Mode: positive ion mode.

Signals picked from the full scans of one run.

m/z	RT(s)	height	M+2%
101.075	820	2.0e1	-
140.958	820	1.3e1	-
102.097	820	9.6e0	-
304.982	820	7.1e0	-
112.522	821	3.4e1	-
246.882	821	6.1e0	-
100.016	821	1.7e1	-
186.984	822	2.3e1	-
140.963	822	1.5e1	-
158.977	822	1.2e1	-
336.341	822	1.1e1	-
108.968	822	4.1e0	-
241.890	823	2.0e1	-
165.990	823	1.9e1	-
101.513	823	1.1e1	-
147.957	823	5.1e0	-
594.625	823	4.1e0	-
138.988	823	1.1e1	-
142.998	824	2.1e1	-
125.972	824	1.0e1	-
256.923	824	1.6e1	-
101.012	825	1.1e1	-
110.025	826	2.5e1	-
156.993	826	1.4e1	-
153.965	826	1.1e1	-
658.575	826	5.2e0	-
100.019	826	1.8e1	-
109.523	826	5.1e0	-
241.889	827	2.0e1	-
245.889	827	2.0e1	-
142.994	827	1.5e1	-
102.099	827	7.1e0	-
128.952	827	6.1e0	-
100.015	828	1.6e1	-
313.920	828	1.0e1	-
113.966	828	2.0e1	-
614.484	828	9.1e0	-
584.498	829	8.1e0	-
137.969	829	1.6e1	-
108.967	829	4.1e0	-
110.021	830	2.3e1	-
108.024	830	5.1e0	-
258.913	831	9.1e0	-
113.021	832	3.5e1	-
130.963	832	4.1e0	-
341.286	832	4.1e0	-
117.966	833	1.9e1	-
112.523	834	3.0e1	-
245.894	834	1.7e1	-
137.965	834	1.2e1	-
790.590	834	7.1e0	-
103.962	834	7.1e0	-
487.387	834	6.1e0	-
284.918	835	1.9e1	-
244.885	835	1.1e1	-
707.511	835	8.0e0	-
100.017	836	2.3e1	-
113.522	836	7.1e0	-
186.992	836	3.7e1	-
110.020	836	2.7e1	-
313.914	836	1.0e1	-
566.555	836	4.1e0	-
140.963	837	1.0e1	-
703.544	837	6.1e0	-
183.962	837	9.4e0	-
113.969	838	2.1e1	-
614.491	838	1.6e1	-
153.957	838	8.1e0	-
186.988	838	3.2e1	-
145.964	838	2.8e1	-
112.524	839	3.3e1	-
157.000	839	1.5e1	-
101.015	839	1.2e1	-
848.644	839	4.1e0	-
128.970	839	4.1e0	-
142.990	840	2.0e1	-
112.974	840	8.1e0	-
663.477	840	9.1e0	-
584.485	840	7.1e0	-
223.993	841	3.9e1	-
101.511	841	1.3e1	-
161.976	841	6.1e0	-
130.972	842	5.1e0	-
548.524	843	6.1e0	-
284.917	843	2.6e1	-
241.893	843	2.4e1	-
256.932	843	1.1e1	-
101.010	843	8.1e0	-
144.989	844	1.8e1	-
678.688	844	5.1e0	-
634.646	844	6.1e0	-
149.032	845	8.5e0	-
110.023	846	2.3e1	-
422.402	846	1.2e1	-
153.969	846	9.1e0	-
440.434	846	5.1e0	-
141.988	846	4.1e1	-
225.003	846	8.1e0	-
165.997	847	2.0e1	-
117.964	847	1.2e1	-
